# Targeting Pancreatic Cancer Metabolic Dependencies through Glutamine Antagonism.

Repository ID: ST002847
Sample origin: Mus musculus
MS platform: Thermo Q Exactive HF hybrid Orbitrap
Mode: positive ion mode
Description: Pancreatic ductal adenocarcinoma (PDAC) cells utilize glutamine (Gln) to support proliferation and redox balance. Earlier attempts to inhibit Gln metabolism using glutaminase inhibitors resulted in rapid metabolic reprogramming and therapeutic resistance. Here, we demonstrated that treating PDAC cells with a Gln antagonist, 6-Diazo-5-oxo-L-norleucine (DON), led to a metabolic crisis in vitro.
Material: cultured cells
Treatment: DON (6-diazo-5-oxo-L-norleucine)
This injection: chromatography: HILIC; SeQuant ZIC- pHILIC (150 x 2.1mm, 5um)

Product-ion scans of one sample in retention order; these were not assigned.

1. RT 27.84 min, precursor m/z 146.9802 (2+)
     m/z (Th) abundance (%)
      64.9280            55
      77.9957            44
      78.0008            19
      78.0104            31
      78.0146            24
      78.0164            24
      78.0222            28
      78.0264            19
     121.8628            43
     121.8916            54
     121.8983            22
     121.9148            33
     123.9645           100
     126.7258            18

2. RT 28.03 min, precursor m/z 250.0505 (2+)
     m/z (Th) abundance (%)
      77.9937            25
      77.9991            17
      78.0075            45
      78.0189            48
      78.0298            22
     121.8404            16
     121.8664            39
     121.8824            42
     121.8940            26
     121.9042            29
     121.9154            24
     160.9664            67
     212.9784            26
     250.0509           100

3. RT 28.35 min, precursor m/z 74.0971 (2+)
     m/z (Th) abundance (%)
      50.7613             2
      74.0972           100
      77.9835             7
      77.9966            13
      78.0043             9
      78.0106             5
      78.0155             9
      78.0209             6
      78.0270             5
      78.0313             6

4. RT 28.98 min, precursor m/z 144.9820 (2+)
     m/z (Th) abundance (%)
      62.9298            55
      77.9775             8
      77.9906             9
      77.9965            15
      78.0027             7
      78.0075            11
      78.0162            23
     121.8633            24
     121.8851            24
     121.8927             8
     121.9013            17
     121.9125             8
     121.9287            11
     121.9664           100

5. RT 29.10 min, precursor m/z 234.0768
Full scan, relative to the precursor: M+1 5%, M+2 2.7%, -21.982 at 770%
     m/z (Th) abundance (%)
      77.9818             5
      77.9908             4
      77.9963             9
      78.0054             7
      78.0172            11
      78.0291             4
     112.0737            22
     121.8567             6
     121.8678             5
     121.8851            14
     121.9075            10
     144.9930           100
     163.0035             4
     234.0770            99

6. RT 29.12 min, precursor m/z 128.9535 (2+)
     m/z (Th) abundance (%)
      62.9826            28
      77.9962            22
      78.0046            14
      78.0119            13
      78.0162            18
      78.0223             9
      78.0275            10
     108.9370             8
     121.8661            19
     121.8824            25
     121.8944             9
     121.9046            21
     121.9150             9
     128.9536           100

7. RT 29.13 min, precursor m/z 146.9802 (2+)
     m/z (Th) abundance (%)
      64.9280            66
      77.9808            19
      77.9957            38
      78.0054            42
      78.0182            46
     108.3950            21
     121.8392            20
     121.8578            52
     121.8763            38
     121.8879            34
     121.9014            56
     121.9258            21
     123.9646           100
     126.4343            18

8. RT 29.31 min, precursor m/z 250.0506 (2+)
     m/z (Th) abundance (%)
      77.9871            17
      77.9979            48
      78.0036            16
      78.0088            28
      78.0176            53
      78.0261            20
     121.8673            46
     121.8791            25
     121.8895            49
     121.9068            47
     121.9226            20
     160.9671            75
     212.9700            30
     250.0507           100

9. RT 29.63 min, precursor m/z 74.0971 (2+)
     m/z (Th) abundance (%)
      54.1766             3
      74.0972           100
      77.9802             3
      77.9843             5
      77.9915             6
      77.9970             8
      78.0034             8
      78.0098             9
      78.0189            13
      78.0281             6
      93.7323             3
